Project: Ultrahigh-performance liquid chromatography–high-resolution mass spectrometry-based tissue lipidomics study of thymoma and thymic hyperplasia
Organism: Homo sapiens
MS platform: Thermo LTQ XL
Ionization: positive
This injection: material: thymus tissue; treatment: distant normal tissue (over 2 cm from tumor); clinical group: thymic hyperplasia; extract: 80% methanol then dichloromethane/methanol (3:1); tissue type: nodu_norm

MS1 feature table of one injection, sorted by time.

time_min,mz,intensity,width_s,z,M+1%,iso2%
16.59,909.772,3.4e3,14,-,-,-
16.61,167.154,3.3e3,12,-,-,-
16.62,799.677,7.6e3,6,1,72,-
16.62,1170.397,6.6e3,4,-,-,-
16.64,1142.364,1.7e4,6,1,110,93
16.64,826.697,8.1e3,11,-,-,-
16.64,1172.394,6.0e3,6,-,-,-
16.66,851.708,2.7e4,8,1,59,-
16.66,867.683,7.6e3,10,1,79,-
16.67,205.187,5.2e3,7,-,-,-
16.67,848.724,4.7e3,5,-,-,-
16.69,899.821,2.3e4,8,-,-,-
16.69,283.741,2.1e4,11,-,-,-
16.69,825.693,1.3e4,11,-,-,-
16.69,872.957,9.9e3,7,-,-,-
16.69,429.256,9.3e3,5,-,-,-
16.69,211.691,9.1e3,8,-,-,-
16.69,797.726,8.9e3,7,-,-,-
16.69,211.942,4.6e3,6,-,-,-
16.70,103.093,4.9e4,5,-,-,-
16.70,873.805,4.4e4,8,1,57,26
16.70,873.099,8.0e3,5,-,-,-
16.70,196.783,6.3e3,8,-,-,-
16.70,171.185,6.2e3,18,-,-,-
16.70,1142.268,6.1e3,6,-,-,-
16.70,726.697,4.0e3,9,-,-,-
16.72,903.737,4.0e4,10,1,54,19
16.72,893.697,3.2e4,8,1,55,-
16.72,196.863,3.0e4,7,-,-,-
16.72,218.195,2.9e4,6,2,23,-
16.72,273.493,1.8e4,7,-,-,-
16.72,198.743,1.8e4,5,-,-,-
16.72,873.616,1.5e4,5,-,-,-
16.72,919.711,1.5e4,9,1,70,-
16.72,218.446,1.4e4,7,-,-,-
16.72,224.699,1.4e4,7,-,-,-
16.72,794.958,1.3e4,7,-,-,-
16.72,910.782,1.2e4,10,-,-,-
16.72,955.849,1.2e4,9,1,77,-
16.72,873.032,1.2e4,4,-,-,-
16.72,873.044,1.1e4,4,-,-,-
16.72,225.202,9.9e3,8,-,-,-
16.72,873.580,9.4e3,5,3,100,-
16.72,218.321,8.6e3,5,-,-,-
16.72,224.950,8.5e3,7,-,-,-
16.72,856.749,8.0e3,6,-,-,-
16.72,872.484,7.2e3,5,2,143,-
16.72,873.565,6.8e3,4,3,139,-
16.72,196.944,6.1e3,10,-,-,-
16.72,221.411,5.8e3,5,-,-,-
16.72,936.799,5.0e3,18,-,-,-
16.72,315.370,4.1e3,12,-,-,-
16.72,890.778,3.9e3,8,-,-,-
16.72,906.260,3.8e3,9,-,-,-
16.72,326.268,3.8e3,6,-,-,-
16.72,320.974,3.8e3,7,-,-,-
16.73,929.822,3.6e4,6,1,26,-
16.73,100.313,2.9e4,6,-,-,-
16.73,198.740,1.7e4,6,-,-,-
16.73,820.696,1.2e4,8,-,-,-
16.73,873.935,1.1e4,5,-,-,-
16.73,913.792,1.1e4,8,-,-,-
16.73,847.714,1.1e4,10,-,-,-
16.73,429.247,1.0e4,9,-,-,-
16.73,965.801,9.5e3,7,-,-,-
16.73,618.115,9.3e3,9,-,-,-
16.73,873.015,9.2e3,5,-,-,-
16.73,855.742,8.6e3,6,-,-,-
16.73,502.314,7.0e3,16,-,-,-
16.73,804.780,6.7e3,7,-,-,-
16.73,241.453,6.0e3,9,-,-,-
16.73,872.500,5.5e3,7,-,-,-
16.73,315.366,5.4e3,9,-,-,-
16.73,228.149,5.3e3,15,-,-,-
16.73,524.435,4.9e3,6,-,-,-
16.73,190.778,4.7e3,8,-,-,-
16.73,265.008,4.5e3,12,-,-,-
16.73,942.810,4.3e3,7,-,-,-
16.73,883.764,3.9e3,7,-,-,-
16.75,873.747,6.3e4,6,-,-,-
16.75,901.770,1.8e4,5,-,-,-
16.75,898.860,1.6e4,8,1,80,106
16.75,198.738,1.5e4,4,-,-,-
16.75,198.734,8.3e3,9,-,-,-
16.75,900.902,7.6e3,7,-,-,-
16.75,916.792,6.5e3,12,-,-,-
16.75,388.341,5.4e3,9,-,-,-
16.75,113.070,4.7e3,32,-,-,-
16.76,102.533,2.7e4,4,-,-,-
16.76,976.830,2.4e4,11,1,67,-
16.76,873.672,1.1e4,6,1,74,-
16.76,680.478,9.6e3,11,-,-,-
16.76,911.784,8.3e3,10,-,-,-
16.78,136.061,4.9e3,10,-,-,-
16.78,158.117,3.4e3,9,-,-,-
16.78,312.016,3.4e3,10,-,-,-
16.78,100.075,3.0e3,10,-,-,-
16.79,196.865,1.9e4,7,-,-,-
16.79,318.943,5.6e3,7,-,-,-
16.79,158.964,4.9e3,12,-,-,-
16.79,212.149,4.4e3,11,-,-,-
16.79,126.054,3.7e3,9,-,-,-
16.81,544.455,4.8e3,8,-,-,-
16.81,224.956,2.9e3,7,-,-,-
16.83,105.648,1.8e4,6,-,-,-
16.83,813.691,4.7e3,9,-,-,-
16.83,124.039,3.6e3,6,-,-,-
16.83,881.698,3.6e3,5,-,-,-
16.83,464.372,3.4e3,11,-,-,-
16.84,865.723,8.7e3,7,1,68,-
16.84,105.759,5.9e3,6,-,-,-
16.84,945.729,5.6e3,7,1,62,-
16.84,1004.861,4.8e3,6,1,64,-
16.84,522.595,4.4e3,10,-,-,-
16.84,256.175,3.1e3,8,-,-,-
16.86,102.869,4.8e4,8,-,-,-
16.86,105.872,2.9e4,6,-,-,-
16.86,912.799,2.4e4,8,1,65,-
16.86,105.983,1.2e4,4,-,-,-
16.86,839.708,6.3e3,8,1,60,-
16.86,955.769,5.5e3,7,1,65,-
16.86,925.775,4.7e3,8,-,-,-
16.86,294.982,4.4e3,7,-,-,-
16.86,131.117,4.1e3,8,-,-,-
16.86,766.727,3.9e3,7,-,-,-
16.86,642.602,3.1e3,9,-,-,-
16.87,436.341,4.8e4,10,-,-,-
16.87,929.752,1.3e4,7,1,60,-
16.87,940.830,1.1e4,7,-,-,-
16.87,927.794,6.8e3,7,-,-,-
16.87,143.154,5.4e3,11,-,-,-
16.87,531.349,4.6e3,8,-,-,-
16.87,236.113,3.9e3,12,-,-,-
16.87,939.821,3.7e3,4,-,-,-
16.87,965.784,3.6e3,5,-,-,-
16.87,981.849,3.6e3,5,-,-,-
16.87,280.263,3.4e3,6,-,-,-
16.87,416.372,3.0e3,8,-,-,-
16.89,324.216,6.0e4,11,1,13,-
16.89,221.060,1.8e4,12,-,-,-
16.89,121.120,5.2e3,7,-,-,-
16.89,709.512,4.6e3,11,-,-,-
16.89,121.125,3.1e3,11,-,-,-
16.91,157.133,4.3e3,10,-,-,-
16.91,172.133,3.8e3,11,-,-,-
16.91,134.986,3.7e3,10,-,-,-
16.94,836.753,1.7e4,10,-,-,-
16.96,849.727,1.6e4,6,-,-,-
16.96,881.743,1.5e4,12,-,-,-
16.97,874.665,2.9e4,7,-,-,-
16.97,273.493,2.4e4,11,-,-,-
16.97,874.627,2.4e4,8,3,107,-
16.97,221.915,8.2e3,4,-,-,-
16.99,196.867,4.8e4,7,-,-,-
16.99,874.585,2.4e4,4,3,98,-
16.99,218.950,2.3e4,7,-,-,-
16.99,198.744,2.2e4,10,-,-,-
16.99,225.203,2.1e4,7,-,-,-
16.99,198.738,1.9e4,6,-,-,-
16.99,874.537,1.8e4,5,2,93,-
16.99,794.971,1.8e4,7,-,-,-
16.99,875.920,1.6e4,9,-,-,-
16.99,429.232,1.5e4,8,-,-,-
16.99,198.747,1.5e4,11,-,-,-
16.99,212.195,1.5e4,6,-,-,-
16.99,874.518,1.4e4,5,2,136,-
16.99,875.085,1.4e4,7,-,-,-
16.99,875.639,1.4e4,5,3,98,-
16.99,225.454,1.2e4,7,-,-,-
16.99,874.406,1.2e4,5,-,-,-
16.99,875.605,1.2e4,7,3,164,-
16.99,965.765,1.2e4,8,-,-,-
16.99,875.153,1.2e4,7,2,130,-
16.99,875.936,1.1e4,8,-,-,-
16.99,869.699,1.0e4,10,-,-,-
16.99,957.865,9.8e3,12,-,-,-
16.99,190.771,8.7e3,7,-,-,-
16.99,524.433,8.6e3,8,-,-,-
16.99,212.446,8.2e3,9,-,-,-
16.99,867.324,7.7e3,4,-,-,-
16.99,884.776,6.8e3,7,-,-,-
16.99,487.037,6.4e3,12,-,-,-
17.00,875.872,4.7e4,7,1,27,-
17.00,218.699,4.5e4,7,2,30,-
17.00,875.703,4.3e4,7,1,33,-
17.00,283.741,3.7e4,6,-,-,-
17.00,198.742,2.7e4,6,-,-,-
17.00,901.711,2.0e4,5,1,72,-
17.00,852.776,1.8e4,4,-,-,-
17.00,879.807,1.8e4,12,-,-,-
17.00,958.877,1.7e4,7,-,-,-
17.00,218.824,1.4e4,6,-,-,-
17.00,618.091,1.2e4,8,-,-,-
17.00,241.444,1.2e4,7,-,-,-
17.00,875.958,1.1e4,6,-,-,-
17.00,196.948,1.0e4,6,-,-,-
17.00,315.354,9.5e3,8,-,-,-
17.00,921.727,9.3e3,12,-,-,-
17.00,938.812,7.0e3,10,-,-,-
17.00,198.758,6.0e3,11,-,-,-
17.00,154.524,6.0e3,10,-,-,-
17.02,900.768,6.8e4,7,-,-,-
17.02,848.741,5.1e4,4,1,57,18
17.02,196.869,4.1e4,5,-,-,-
17.02,895.712,3.5e4,9,1,52,-
17.02,900.721,3.1e4,8,1,68,47
17.02,900.886,2.9e4,7,1,51,78
17.02,848.835,2.5e4,5,1,61,-
17.02,848.702,2.3e4,9,1,59,-
17.02,794.960,1.9e4,9,-,-,-
17.02,875.665,1.8e4,6,3,88,-
17.02,822.724,1.2e4,6,-,-,-
17.02,225.706,1.1e4,8,-,-,-
17.02,827.709,1.0e4,11,-,-,-
17.02,941.830,9.9e3,9,-,-,-
17.02,198.750,9.9e3,9,-,-,-
17.02,900.943,8.6e3,8,-,-,-
17.02,984.892,8.1e3,11,-,-,-
17.02,302.305,7.6e3,8,-,-,-
17.02,601.461,7.2e3,5,-,-,-
17.02,359.371,5.9e3,15,-,-,-
17.02,186.043,4.4e3,17,-,-,-
17.03,905.753,3.4e4,11,1,54,-
17.03,100.537,3.0e4,8,-,-,-
17.03,902.901,1.7e4,4,-,-,-
17.03,902.870,1.5e4,8,-,-,-
17.03,196.788,9.4e3,8,-,-,-
17.03,601.443,9.1e3,6,-,-,-
17.03,932.855,8.6e3,13,-,-,-
17.03,901.690,7.3e3,7,-,-,-
17.03,218.138,7.3e3,15,-,-,-
17.03,198.731,6.4e3,11,-,-,-
17.03,338.341,6.1e3,10,-,-,-
17.04,103.316,4.5e4,11,-,-,-
17.04,931.837,3.3e4,11,-,-,-
17.04,853.724,2.7e4,11,1,69,-
17.04,956.862,2.4e4,5,-,-,-
17.04,874.963,2.1e4,4,-,-,-
17.04,856.775,1.5e4,5,1,58,-
17.04,875.101,1.3e4,6,-,-,-
17.04,601.487,8.5e3,10,-,-,-
17.04,922.731,7.5e3,11,-,-,-
17.06,979.849,1.0e4,7,-,-,-
17.06,265.195,7.0e3,27,-,-,-
17.09,102.981,4.0e4,9,-,-,-
17.09,103.093,2.2e4,7,-,-,-
17.09,228.149,4.5e3,8,-,-,-
17.09,118.122,4.2e3,8,-,-,-
17.09,488.393,4.1e3,9,-,-,-
17.09,106.095,4.0e3,6,-,-,-
17.09,681.481,3.7e3,9,-,-,-
17.09,596.595,2.9e3,8,-,-,-
17.11,978.845,1.3e4,9,-,-,-
17.11,105.872,7.9e3,4,-,-,-
17.11,256.175,3.8e3,11,-,-,-
17.11,312.016,3.6e3,8,-,-,-
17.11,318.943,3.6e3,10,-,-,-
17.11,947.744,3.1e3,6,-,-,-
17.11,810.734,2.9e3,8,-,-,-
17.12,980.861,4.3e4,7,1,59,-
17.12,867.739,7.7e3,8,1,64,-
17.12,841.724,7.3e3,7,1,47,-
17.12,931.770,5.8e3,8,1,70,-
17.12,352.247,4.5e3,7,-,-,-
17.12,766.690,3.8e3,6,-,-,-
17.12,244.191,3.8e3,5,-,-,-
17.12,250.972,3.5e3,9,-,-,-
17.12,416.372,3.4e3,8,-,-,-
17.12,157.133,3.3e3,7,-,-,-
17.12,184.180,3.0e3,5,-,-,-
17.14,116.143,5.6e4,13,-,-,-
17.14,914.814,4.1e4,9,1,73,-
17.14,942.845,1.9e4,8,1,57,16
17.14,708.509,8.8e3,10,1,52,-
17.14,144.065,6.0e3,5,-,-,-
17.14,464.372,5.6e3,7,-,-,-
17.14,101.872,4.6e3,4,-,-,-
17.14,922.784,4.4e3,9,-,-,-
17.14,151.061,4.1e3,4,-,-,-
17.14,228.990,3.6e3,7,-,-,-
17.15,893.755,6.2e3,7,-,-,-
17.15,839.770,5.0e3,5,-,-,-
17.15,883.714,2.9e3,5,-,-,-
17.15,167.154,2.9e3,5,-,-,-
17.17,324.216,6.6e4,11,1,12,-
17.17,436.341,4.4e4,11,-,-,-
17.17,829.725,1.1e4,6,1,57,-
17.17,388.341,4.1e3,9,-,-,-
17.17,146.173,2.9e3,8,-,-,-
17.19,136.061,5.8e3,8,-,-,-
17.19,172.133,4.4e3,10,-,-,-
17.20,940.829,5.4e3,10,-,-,-
17.24,103.316,1.7e4,6,-,-,-
17.24,903.879,1.6e4,6,-,-,-
17.24,881.833,1.0e4,4,-,-,-
17.24,904.756,9.4e3,7,-,-,-
17.24,852.768,5.3e3,5,-,-,-
17.25,877.759,6.6e4,6,-,-,-
17.25,103.205,3.6e4,7,-,-,-
17.25,903.772,2.7e4,7,-,-,-
17.25,877.734,2.5e4,6,1,32,-
17.25,100.761,2.5e4,7,-,-,-
17.25,198.743,2.0e4,7,-,-,-
17.25,877.712,1.6e4,7,-,-,-
17.25,877.938,1.5e4,6,-,-,-
17.25,876.582,1.5e4,6,3,167,-
17.25,877.122,9.2e3,5,2,104,-
17.25,603.498,8.5e3,5,-,-,-
17.25,219.328,7.5e3,4,-,-,-
17.25,222.419,6.4e3,5,-,-,-
17.27,103.540,4.5e4,10,-,-,-
17.27,219.203,2.9e4,7,2,27,-
17.27,273.493,2.2e4,5,-,-,-
17.27,198.748,2.0e4,6,-,-,-
17.27,219.454,1.5e4,7,-,-,-
17.27,225.707,1.4e4,7,-,-,-
17.27,923.743,1.3e4,10,1,79,-
17.27,903.749,1.3e4,7,1,89,-
17.27,877.949,1.0e4,6,-,-,-
17.27,225.957,9.2e3,6,-,-,-
17.27,226.210,9.1e3,8,-,-,-
17.27,212.699,8.9e3,7,-,-,-
17.27,876.497,8.7e3,6,2,143,-
17.27,1142.276,7.2e3,7,-,-,-
17.27,198.735,7.0e3,6,-,-,-
17.27,879.292,5.6e3,5,2,172,-
17.27,1111.645,5.6e3,8,-,-,-
17.27,151.096,4.4e3,23,-,-,-
17.28,903.851,3.2e4,7,-,-,-
17.28,196.866,3.1e4,5,-,-,-
17.28,907.768,3.1e4,10,1,63,21
17.28,897.729,2.0e4,10,1,54,-
17.28,881.823,2.0e4,6,-,-,-
17.28,794.971,1.5e4,8,-,-,-
17.28,905.866,1.4e4,9,-,-,-
17.28,238.094,1.4e4,15,-,-,-
17.28,876.545,1.1e4,5,2,96,-
17.28,854.792,9.7e3,5,-,-,-
17.28,198.740,8.9e3,9,-,-,-
17.28,871.716,7.1e3,8,-,-,-
17.28,603.471,6.8e3,8,-,-,-
17.28,946.840,6.6e3,9,-,-,-
17.30,881.754,7.0e4,9,1,56,17
17.30,876.700,3.1e4,5,1,58,-
17.30,877.897,1.8e4,7,-,-,-
17.30,877.921,1.5e4,7,-,-,-
17.30,902.917,1.3e4,8,1,38,102
17.30,902.709,1.1e4,7,1,80,-
17.30,758.736,1.1e4,8,-,-,-
17.30,577.482,1.0e4,7,-,-,-
17.30,196.786,5.4e3,5,-,-,-
17.31,858.789,2.9e4,6,1,47,-
17.31,198.745,1.7e4,9,-,-,-
17.31,832.774,1.6e4,5,1,58,-
17.31,429.201,8.2e3,8,-,-,-
17.31,965.701,7.6e3,4,-,-,-
17.31,961.894,6.1e3,9,-,-,-
17.31,384.934,4.0e3,8,-,-,-
17.33,784.751,2.9e4,10,1,58,17
17.33,876.850,2.3e4,3,-,-,-
17.33,855.740,2.1e4,8,1,76,-
17.33,502.290,8.3e3,10,-,-,-
17.33,884.803,7.2e3,6,-,-,-
17.33,981.865,6.6e3,11,-,-,-
17.36,860.805,9.2e3,5,-,-,-
17.37,478.291,5.2e3,6,-,-,-
17.37,943.851,3.3e3,8,-,-,-
17.39,145.169,5.5e4,12,1,5,-
17.39,982.875,1.1e4,6,1,73,-
17.39,834.789,7.7e3,18,-,-,-
17.39,869.755,5.1e3,5,1,78,-
17.39,808.772,4.9e3,10,1,54,-
17.39,895.768,3.3e3,6,-,-,-
17.39,172.096,3.1e3,10,-,-,-
17.41,916.830,4.7e4,9,1,57,-
17.41,944.860,2.2e4,8,1,65,-
17.41,783.724,3.2e3,23,-,-,-
17.42,942.843,4.0e3,10,-,-,-
17.46,857.754,1.7e4,7,1,61,20
17.46,873.726,6.8e3,4,1,46,-
17.46,909.864,5.0e3,9,-,-,-
17.48,167.154,1.2e4,4,-,-,-
17.48,684.201,3.5e3,10,-,-,-
17.49,935.801,5.7e3,7,-,-,-
17.49,904.738,3.0e3,8,-,-,-
17.51,103.764,4.3e4,4,-,-,-
17.51,103.429,2.9e4,8,-,-,-
17.51,103.541,1.6e4,6,-,-,-
17.51,984.890,8.2e3,14,1,66,-
17.51,794.958,4.4e3,13,-,-,-
17.51,106.543,3.9e3,5,-,-,-
17.53,909.785,3.3e4,7,1,50,15
17.53,925.758,1.0e4,7,1,67,30
17.53,103.876,6.6e3,5,-,-,-
17.53,948.855,2.9e3,6,-,-,-
17.54,100.762,6.9e4,7,-,-,-
17.54,883.770,2.2e4,7,1,47,-
17.54,226.211,4.5e3,7,-,-,-
17.54,905.771,4.5e3,9,-,-,-
17.54,196.946,3.2e3,25,-,-,-
